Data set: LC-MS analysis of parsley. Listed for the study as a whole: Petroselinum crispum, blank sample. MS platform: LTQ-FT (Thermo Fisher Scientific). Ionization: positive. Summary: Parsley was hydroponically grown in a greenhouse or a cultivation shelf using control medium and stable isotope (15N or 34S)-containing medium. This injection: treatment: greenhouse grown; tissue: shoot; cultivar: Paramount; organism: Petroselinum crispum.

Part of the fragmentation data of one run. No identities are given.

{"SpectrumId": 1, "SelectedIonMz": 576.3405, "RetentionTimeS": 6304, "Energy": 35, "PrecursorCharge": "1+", "peaks": [[251.078, 10000], [207.076, 8149], [263.039, 4358], [190.997, 2666], [219.025, 2219], [468.825, 2096], [278.918, 1647], [235.075, 1194], [306.959, 1121], [162.998, 1076]]}

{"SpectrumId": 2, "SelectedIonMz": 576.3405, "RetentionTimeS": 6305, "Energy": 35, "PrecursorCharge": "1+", "peaks": [[250.990, 10000], [206.968, 7231], [262.974, 3794], [218.978, 2603], [468.862, 2520], [191.023, 2368], [278.938, 1432], [252.027, 1414], [208.052, 1278], [162.944, 1135]]}

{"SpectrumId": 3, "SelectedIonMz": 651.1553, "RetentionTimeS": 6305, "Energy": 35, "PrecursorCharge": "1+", "peaks": [[271.056, 10000], [519.080, 5752], [565.072, 582], [433.065, 481], [475.060, 350]]}

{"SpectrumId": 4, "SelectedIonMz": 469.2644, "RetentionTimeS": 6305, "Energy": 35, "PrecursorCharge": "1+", "peaks": [[427.885, 10000], [403.267, 4167], [450.934, 3965], [395.421, 2812], [215.859, 2493], [397.291, 2263], [387.902, 2091], [459.548, 1941], [213.251, 1912], [423.167, 1869]]}

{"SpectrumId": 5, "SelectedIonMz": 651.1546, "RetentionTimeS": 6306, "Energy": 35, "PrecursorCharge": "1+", "peaks": [[271.027, 10000], [519.116, 5718], [565.083, 494], [433.030, 466], [475.114, 334]]}

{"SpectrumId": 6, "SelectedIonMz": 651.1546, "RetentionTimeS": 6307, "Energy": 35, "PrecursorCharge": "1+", "peaks": [[271.073, 10000], [272.089, 6543], [520.077, 6494], [519.119, 3789], [566.034, 696], [565.141, 376], [434.088, 368], [433.109, 358], [476.133, 350], [475.135, 225]]}

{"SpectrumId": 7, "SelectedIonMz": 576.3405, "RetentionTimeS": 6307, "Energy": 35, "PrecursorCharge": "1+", "peaks": [[251.061, 10000], [206.999, 7144], [263.106, 3232], [219.002, 2822], [468.926, 2203], [191.016, 2072], [278.846, 1433], [163.038, 1316], [306.819, 1307], [295.027, 1108]]}

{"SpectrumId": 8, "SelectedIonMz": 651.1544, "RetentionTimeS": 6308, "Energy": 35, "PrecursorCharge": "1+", "peaks": [[271.036, 10000], [519.103, 5977], [565.121, 554], [433.117, 406], [475.173, 364]]}

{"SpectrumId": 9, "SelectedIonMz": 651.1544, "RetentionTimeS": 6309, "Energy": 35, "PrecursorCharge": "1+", "peaks": [[271.034, 10000], [272.088, 7842], [520.212, 7432], [519.212, 3516], [566.061, 913], [434.043, 556], [476.101, 519], [565.076, 320], [433.017, 233], [404.170, 212]]}

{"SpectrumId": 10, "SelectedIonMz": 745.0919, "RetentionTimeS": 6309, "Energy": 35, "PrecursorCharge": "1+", "peaks": [[703.941, 10000], [721.500, 1155], [673.887, 264], [571.999, 224]]}

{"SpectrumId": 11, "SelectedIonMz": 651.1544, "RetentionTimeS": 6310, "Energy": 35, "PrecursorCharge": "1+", "peaks": [[271.068, 10000], [520.148, 6543], [272.103, 6475], [519.129, 3606], [566.068, 578], [434.139, 533], [565.122, 432], [476.224, 382], [433.071, 336], [634.013, 215]]}

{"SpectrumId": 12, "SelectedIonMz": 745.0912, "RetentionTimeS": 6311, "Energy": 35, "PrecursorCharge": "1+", "peaks": [[703.919, 10000], [721.588, 1448], [673.836, 560], [720.809, 360], [685.969, 240], [571.967, 210], [486.210, 202]]}

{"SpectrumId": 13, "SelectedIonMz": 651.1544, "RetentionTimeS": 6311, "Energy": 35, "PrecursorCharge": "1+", "peaks": [[271.140, 10000], [272.090, 6865], [521.233, 6421], [273.105, 4563], [520.339, 3940], [519.125, 1769], [567.125, 725], [634.897, 627], [435.148, 540], [434.099, 512]]}

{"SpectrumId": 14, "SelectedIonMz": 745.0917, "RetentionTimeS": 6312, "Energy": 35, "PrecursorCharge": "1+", "peaks": [[704.045, 10000], [721.454, 1625], [703.381, 1349], [674.068, 523], [571.967, 246], [553.588, 206]]}

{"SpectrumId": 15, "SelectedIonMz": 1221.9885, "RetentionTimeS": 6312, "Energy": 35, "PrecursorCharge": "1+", "peaks": [[1089.983, 10000], [989.974, 4683], [977.957, 2419], [877.957, 2401], [1090.989, 1641], [889.957, 1632], [778.089, 1086], [991.037, 917], [979.003, 650], [879.050, 522]]}

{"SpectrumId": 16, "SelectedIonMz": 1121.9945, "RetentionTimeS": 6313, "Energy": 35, "peaks": [[989.918, 10000], [1121.987, 4421], [890.040, 3152], [877.970, 2563], [991.068, 1967], [777.981, 1207], [879.001, 824], [790.070, 503], [765.970, 432], [677.960, 393]]}

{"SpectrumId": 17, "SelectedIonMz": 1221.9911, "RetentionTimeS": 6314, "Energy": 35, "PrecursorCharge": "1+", "peaks": [[1089.919, 10000], [989.987, 5356], [977.933, 2510], [877.936, 2349], [1090.993, 2136], [890.015, 1626], [777.997, 944], [990.951, 899], [978.997, 880], [766.025, 615]]}

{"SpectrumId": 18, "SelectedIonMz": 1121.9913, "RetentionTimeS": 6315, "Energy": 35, "peaks": [[989.986, 10000], [889.949, 3206], [877.968, 2869], [991.088, 1844], [778.013, 1409], [879.029, 1109], [790.125, 622], [765.947, 564], [891.091, 511], [969.995, 375]]}

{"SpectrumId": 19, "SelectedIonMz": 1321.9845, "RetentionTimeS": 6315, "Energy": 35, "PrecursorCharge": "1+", "peaks": [[1189.972, 10000], [1321.982, 9478], [1089.985, 7271], [989.963, 3474], [977.937, 2598], [1077.937, 2184], [878.016, 1874], [1191.059, 1681], [1091.009, 1208], [978.946, 657]]}

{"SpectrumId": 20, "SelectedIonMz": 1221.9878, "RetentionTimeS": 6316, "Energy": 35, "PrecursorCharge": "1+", "peaks": [[1089.987, 10000], [989.997, 5337], [977.939, 2426], [878.027, 2346], [1091.033, 1989], [889.938, 1589], [978.957, 876], [777.998, 875], [991.061, 757], [766.036, 645]]}

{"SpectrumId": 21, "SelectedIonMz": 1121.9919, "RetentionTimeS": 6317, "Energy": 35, "peaks": [[989.997, 10000], [889.948, 2954], [877.979, 2488], [991.080, 1750], [778.068, 1338], [879.026, 784], [765.894, 573], [891.002, 553], [790.000, 519], [678.078, 416]]}

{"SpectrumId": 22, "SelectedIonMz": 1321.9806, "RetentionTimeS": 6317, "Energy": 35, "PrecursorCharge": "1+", "peaks": [[1189.952, 10000], [1321.971, 8223], [1089.943, 6841], [990.022, 2910], [977.967, 2805], [1077.919, 1902], [1190.975, 1713], [877.970, 1608], [1090.911, 1041], [866.031, 708]]}

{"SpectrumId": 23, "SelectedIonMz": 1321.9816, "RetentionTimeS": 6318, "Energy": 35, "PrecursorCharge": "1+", "peaks": [[1189.920, 10000], [1089.982, 6963], [990.012, 3376], [977.956, 2915], [1077.949, 1986], [1190.939, 1744], [878.027, 1688], [1091.020, 1157], [979.070, 771], [1078.953, 652]]}

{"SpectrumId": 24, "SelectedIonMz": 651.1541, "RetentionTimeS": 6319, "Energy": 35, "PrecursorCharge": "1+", "peaks": [[271.073, 10000], [521.187, 9575], [272.080, 7817], [273.167, 6650], [520.084, 3582], [519.165, 2026], [634.777, 1492], [567.081, 1318], [434.189, 786], [435.055, 614]]}

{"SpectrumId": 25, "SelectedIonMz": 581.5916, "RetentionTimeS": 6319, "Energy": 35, "peaks": [[562.956, 10000], [539.886, 7080], [558.290, 6641], [559.892, 6016], [567.428, 5239], [552.924, 4478], [535.153, 4294], [520.585, 3774], [507.366, 3330], [542.010, 2529]]}

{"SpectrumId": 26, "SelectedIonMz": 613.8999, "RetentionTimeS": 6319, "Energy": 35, "peaks": [[572.920, 10000], [571.933, 5034], [590.526, 4124], [539.882, 2365], [596.521, 2029], [593.179, 1761], [577.905, 1587], [589.519, 1290], [595.617, 1270], [497.110, 1124]]}

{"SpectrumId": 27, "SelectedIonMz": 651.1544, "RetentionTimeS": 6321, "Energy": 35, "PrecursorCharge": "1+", "peaks": [[521.199, 10000], [271.067, 9263], [272.078, 7085], [273.062, 6514], [520.209, 3071], [519.121, 2021], [634.885, 1248], [435.057, 753], [567.190, 645], [566.490, 608]]}

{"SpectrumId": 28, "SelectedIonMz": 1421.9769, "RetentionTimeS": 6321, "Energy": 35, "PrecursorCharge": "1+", "peaks": [[1421.990, 10000], [1189.953, 6689], [1289.957, 6216], [1089.959, 3660], [977.983, 2229], [1077.995, 2074], [1178.004, 1230], [1190.913, 525], [865.987, 522], [878.044, 453]]}

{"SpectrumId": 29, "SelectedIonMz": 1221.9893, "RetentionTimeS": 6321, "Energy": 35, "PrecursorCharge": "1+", "peaks": [[1090.925, 10000], [990.988, 4927], [978.990, 2771], [1090.067, 2158], [878.959, 1530], [1092.035, 1377], [989.996, 1133], [878.066, 1088], [891.028, 1073], [779.070, 1010]]}

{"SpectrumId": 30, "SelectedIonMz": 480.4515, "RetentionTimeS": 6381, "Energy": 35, "peaks": [[389.915, 10000], [464.935, 5327], [420.875, 5005], [434.893, 4976], [375.993, 4688], [435.889, 4062], [461.876, 3662], [471.097, 2563], [436.904, 2454], [434.134, 2325]]}

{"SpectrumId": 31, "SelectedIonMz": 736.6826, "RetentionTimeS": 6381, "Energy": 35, "peaks": [[687.250, 10000], [662.498, 9854], [676.909, 8433], [705.079, 7896], [713.218, 7021], [728.196, 6987], [700.731, 6382], [674.782, 6260], [578.226, 5610], [718.933, 5244]]}

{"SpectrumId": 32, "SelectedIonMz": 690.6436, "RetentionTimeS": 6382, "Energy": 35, "peaks": [[672.566, 10000], [682.586, 7124], [667.352, 6260], [660.388, 5063], [666.262, 4932], [648.301, 4153], [668.680, 4143], [683.557, 4075], [644.862, 3945], [662.843, 3777]]}

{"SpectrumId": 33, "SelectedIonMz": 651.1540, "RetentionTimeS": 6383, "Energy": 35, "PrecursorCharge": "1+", "peaks": [[271.018, 10000], [519.077, 6172], [565.122, 505], [433.156, 424], [475.224, 395]]}

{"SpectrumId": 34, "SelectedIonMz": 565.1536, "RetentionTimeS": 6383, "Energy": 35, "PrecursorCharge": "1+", "peaks": [[271.113, 10000], [433.010, 4424], [403.273, 365]]}

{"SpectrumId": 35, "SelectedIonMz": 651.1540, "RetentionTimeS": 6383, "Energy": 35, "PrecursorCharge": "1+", "peaks": [[271.138, 10000], [520.100, 9800], [272.114, 8223], [519.425, 3521], [566.136, 2676], [609.875, 1261], [607.158, 1151], [638.597, 912], [646.972, 854], [622.376, 776]]}

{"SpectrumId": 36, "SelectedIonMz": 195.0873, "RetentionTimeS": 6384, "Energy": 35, "peaks": [[138.050, 10000], [176.884, 1702]]}

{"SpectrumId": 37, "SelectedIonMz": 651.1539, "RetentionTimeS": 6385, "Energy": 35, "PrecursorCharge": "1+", "peaks": [[271.049, 10000], [519.054, 5928], [433.097, 693], [475.092, 410], [565.305, 356], [403.367, 202]]}

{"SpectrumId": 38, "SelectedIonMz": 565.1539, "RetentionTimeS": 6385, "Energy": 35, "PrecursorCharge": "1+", "peaks": [[271.032, 10000], [433.058, 4348]]}

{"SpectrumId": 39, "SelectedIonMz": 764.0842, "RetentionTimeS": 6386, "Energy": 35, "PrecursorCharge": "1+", "peaks": [[704.004, 10000], [673.803, 863], [572.076, 598], [685.960, 417], [573.008, 397], [486.156, 396], [720.930, 259], [631.972, 229], [734.596, 214], [544.500, 202]]}

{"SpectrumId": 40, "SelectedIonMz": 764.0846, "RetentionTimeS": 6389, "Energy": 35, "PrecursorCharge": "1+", "peaks": [[704.018, 10000], [571.989, 557], [721.521, 527], [426.234, 402], [553.787, 319], [599.965, 304], [589.620, 278], [673.801, 267], [685.970, 227]]}

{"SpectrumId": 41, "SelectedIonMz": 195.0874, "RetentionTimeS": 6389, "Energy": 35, "peaks": [[137.957, 10000], [176.955, 1599], [110.092, 229]]}

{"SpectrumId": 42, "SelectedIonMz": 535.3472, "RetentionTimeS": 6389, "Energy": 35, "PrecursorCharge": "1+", "peaks": [[519.204, 10000], [281.049, 3308], [476.798, 983], [514.702, 550], [461.873, 543], [526.483, 465], [460.936, 442], [508.340, 415], [266.938, 374], [463.795, 351]]}

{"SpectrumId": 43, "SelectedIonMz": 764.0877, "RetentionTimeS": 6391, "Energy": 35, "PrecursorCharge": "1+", "peaks": [[704.096, 10000], [703.461, 1025], [673.886, 973], [571.927, 733], [721.882, 663], [720.975, 506], [588.702, 492], [656.094, 316], [469.833, 308], [590.114, 281]]}

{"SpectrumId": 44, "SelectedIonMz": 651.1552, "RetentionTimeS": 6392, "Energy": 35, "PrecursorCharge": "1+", "peaks": [[271.075, 10000], [520.156, 7783], [272.193, 7529], [562.572, 3022], [622.785, 2974], [619.562, 2949], [484.413, 2147], [643.589, 1431], [578.201, 1421], [629.353, 1068]]}

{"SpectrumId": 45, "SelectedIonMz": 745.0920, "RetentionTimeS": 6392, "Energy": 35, "peaks": [[706.900, 10000], [586.467, 5415], [704.193, 5400], [644.850, 5220], [722.107, 2297], [723.090, 2056], [632.151, 1754], [721.346, 1625], [689.497, 1527]]}

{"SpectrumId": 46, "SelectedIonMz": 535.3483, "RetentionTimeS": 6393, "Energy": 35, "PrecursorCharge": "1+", "peaks": [[281.178, 10000], [519.360, 8984], [526.076, 5811], [477.346, 1969], [387.356, 1267]]}

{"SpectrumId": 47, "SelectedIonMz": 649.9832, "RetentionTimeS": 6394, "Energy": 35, "peaks": [[269.519, 10000]]}

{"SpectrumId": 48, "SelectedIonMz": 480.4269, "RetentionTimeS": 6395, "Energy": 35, "peaks": [[390.009, 10000], [427.899, 8057], [399.873, 3513], [433.987, 3179], [420.789, 3069], [437.048, 3008], [422.052, 2749], [438.780, 1947], [423.148, 1870], [456.738, 1644]]}

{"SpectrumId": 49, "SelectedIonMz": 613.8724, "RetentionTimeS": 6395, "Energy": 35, "peaks": [[583.687, 10000], [605.834, 8428], [590.047, 8022], [523.611, 7124], [539.387, 5601], [530.107, 5215], [537.462, 4739], [528.232, 3203], [552.706, 2861], [442.253, 1794]]}

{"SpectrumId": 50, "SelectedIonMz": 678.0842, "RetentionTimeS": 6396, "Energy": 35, "peaks": [[486.103, 10000], [438.146, 4658], [587.957, 1735], [384.351, 1622]]}
